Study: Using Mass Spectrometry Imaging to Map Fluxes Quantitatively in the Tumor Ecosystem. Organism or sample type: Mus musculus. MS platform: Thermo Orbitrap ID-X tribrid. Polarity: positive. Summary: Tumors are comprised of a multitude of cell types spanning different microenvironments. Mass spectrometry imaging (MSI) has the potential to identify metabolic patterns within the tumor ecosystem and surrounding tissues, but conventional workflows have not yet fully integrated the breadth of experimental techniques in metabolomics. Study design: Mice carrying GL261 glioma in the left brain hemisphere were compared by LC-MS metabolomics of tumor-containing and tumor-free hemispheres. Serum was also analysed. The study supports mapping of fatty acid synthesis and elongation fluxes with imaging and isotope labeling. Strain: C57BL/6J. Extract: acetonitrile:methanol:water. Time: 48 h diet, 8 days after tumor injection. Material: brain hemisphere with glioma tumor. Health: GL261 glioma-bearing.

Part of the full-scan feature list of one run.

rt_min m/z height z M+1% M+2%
0.95 748.587 3.6e4 - - -
0.98 198.149 8.2e4 - - -
0.98 268.175 7.5e4 - - -
0.98 520.340 7.3e4 - - -
0.98 414.389 7.1e4 1 38 -
0.98 438.298 6.9e4 - - -
0.98 466.329 5.4e4 - - -
0.98 406.362 5.3e4 - - -
0.98 237.170 4.9e4 - - -
0.98 254.160 4.8e4 - - -
0.98 529.388 3.9e4 - - -
0.98 483.318 3.8e4 - - -
1.01 513.397 8.4e4 - - -
1.01 503.363 7.9e4 - - -
1.01 494.324 7.6e4 - - -
1.01 384.351 7.5e4 - - -
1.01 407.366 7.0e4 - - -
1.01 413.386 6.4e4 - - -
1.01 454.293 6.2e4 - - -
1.01 172.133 4.3e4 - - -
1.04 383.348 6.1e4 - - -
1.04 502.360 5.1e4 - - -
1.04 114.066 4.9e4 - - -
1.04 104.037 4.0e4 - - -
1.04 102.128 3.6e4 - - -
1.04 166.086 3.4e4 - - -
1.07 152.071 7.3e4 - - -
1.07 138.091 5.3e4 - - -
1.07 202.180 2.8e4 - - -
1.07 812.654 2.7e4 - - -
1.07 239.139 2.3e4 - - -
1.07 90.091 2.1e4 - - -
1.07 86.096 2.0e4 - - -
1.07 132.056 1.7e4 - - -
1.10 151.095 7.6e4 - - -
1.10 268.104 4.4e4 - - -
1.10 235.164 4.3e4 - - -
1.10 95.060 3.4e4 - - -
1.10 103.956 3.4e4 - - -
1.10 96.081 2.0e4 - - -
1.10 771.563 2.0e4 - - -
1.13 123.964 5.2e4 - - -
1.13 102.128 4.6e4 - - -
1.13 217.107 3.2e4 - - -
1.13 338.341 2.3e4 - - -
1.13 662.571 2.1e4 - - -
1.13 234.077 1.8e4 - - -
1.13 86.060 1.7e4 - - -
1.16 124.052 2.4e4 - - -
1.16 132.102 2.0e4 - - -
1.19 130.159 2.6e4 - - -
1.19 184.070 5.9e3 - - -
1.22 117.091 3.1e4 - - -
1.22 119.060 2.3e4 - - -
1.22 203.085 1.8e4 - - -
1.22 158.154 1.8e4 - - -
1.22 113.060 1.6e4 - - -
1.22 106.052 1.6e4 - - -
1.22 112.050 1.2e4 - - -
1.22 99.055 1.0e4 - - -
1.22 830.569 8.6e3 - - -
1.22 89.619 8.1e3 - - -
1.25 212.092 6.6e4 - - -
1.25 96.044 2.5e4 - - -
1.25 741.593 1.9e4 - - -
1.25 799.647 1.5e4 - - -
1.25 74.096 7.5e3 - - -
1.25 90.067 6.1e3 - - -
1.28 89.060 8.1e4 - - -
1.28 124.057 6.1e4 1 12 -
1.28 152.100 1.4e4 - - -
1.28 158.154 1.3e4 - - -
1.28 840.575 1.0e4 - - -
1.28 734.614 9.8e3 - - -
1.28 80.045 6.7e3 - - -
1.31 105.045 4.6e4 - - -
1.31 124.052 3.0e4 - - -
1.31 185.128 1.6e4 - - -
1.31 745.557 8.5e3 - - -
1.34 537.260 1.8e4 - - -
1.34 118.065 1.3e4 - - -
1.34 153.066 8.9e3 - - -
1.34 280.263 7.7e3 - - -
1.38 748.587 5.3e3 - - -
1.41 130.159 2.1e4 - - -
1.41 136.062 1.9e4 - - -
1.41 116.143 1.4e4 - - -
1.44 80.037 5.7e3 - - -
1.44 171.149 5.6e3 - - -
1.44 75.010 4.1e3 - - -
1.47 127.073 1.9e4 - - -
1.47 194.084 1.7e4 - - -
1.47 92.032 9.7e3 - - -
1.47 107.060 6.9e3 - - -
1.47 199.180 5.1e3 - - -
1.50 122.095 5.9e4 - - -
1.50 212.092 2.0e4 - - -
1.50 106.053 1.4e4 - - -
1.50 801.662 8.2e3 - - -
1.50 782.546 6.5e3 - - -
